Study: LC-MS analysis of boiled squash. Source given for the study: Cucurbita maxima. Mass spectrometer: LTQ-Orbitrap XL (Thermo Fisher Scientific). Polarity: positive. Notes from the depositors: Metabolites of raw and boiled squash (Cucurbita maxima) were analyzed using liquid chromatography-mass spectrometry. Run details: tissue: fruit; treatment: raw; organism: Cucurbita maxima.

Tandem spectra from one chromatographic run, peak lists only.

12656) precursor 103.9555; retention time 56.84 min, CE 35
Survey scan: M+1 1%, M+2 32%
+++, above 30% of base peak: m/z 60.1373 / 62.7905 / 82.9789
++, 10-30%: m/z 61.0345
+, below 10%: m/z 58.1459 / 87.1437

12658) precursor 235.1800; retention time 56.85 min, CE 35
+++, above 30% of base peak: m/z 86.0247
+, below 10%: m/z 87.0482

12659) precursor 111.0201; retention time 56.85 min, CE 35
+++, above 30% of base peak: m/z 89.3319 / 90.5617 / 99.4194
++, 10-30%: m/z 91.4858 / 98.1315 / 100.4866

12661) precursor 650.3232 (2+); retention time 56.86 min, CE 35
+++, above 30% of base peak: m/z 511.4349
+, below 10%: m/z 344.3281 / 430.4408 / 512.3786

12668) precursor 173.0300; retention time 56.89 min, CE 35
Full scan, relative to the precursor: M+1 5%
+++, above 30% of base peak: m/z 131.9578
+, below 10%: m/z 149.9734

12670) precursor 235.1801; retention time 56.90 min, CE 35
+++, above 30% of base peak: m/z 86.0158
+, below 10%: m/z 87.0536

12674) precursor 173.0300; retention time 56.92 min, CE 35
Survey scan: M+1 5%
+++, above 30% of base peak: m/z 131.9567
+, below 10%: m/z 149.9954

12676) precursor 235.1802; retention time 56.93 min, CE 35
+++, above 30% of base peak: m/z 86.0273
+, below 10%: m/z 87.0978

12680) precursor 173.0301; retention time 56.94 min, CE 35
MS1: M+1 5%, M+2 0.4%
+++, above 30% of base peak: m/z 131.9913
+, below 10%: m/z 149.8176

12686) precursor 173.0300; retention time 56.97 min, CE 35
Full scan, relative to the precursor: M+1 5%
+++, above 30% of base peak: m/z 131.9603
+, below 10%: m/z 149.9482

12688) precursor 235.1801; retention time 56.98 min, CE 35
+++, above 30% of base peak: m/z 86.0592
+, below 10%: m/z 87.0160

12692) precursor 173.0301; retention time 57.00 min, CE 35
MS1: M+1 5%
+++, above 30% of base peak: m/z 131.9727
+, below 10%: m/z 149.9233
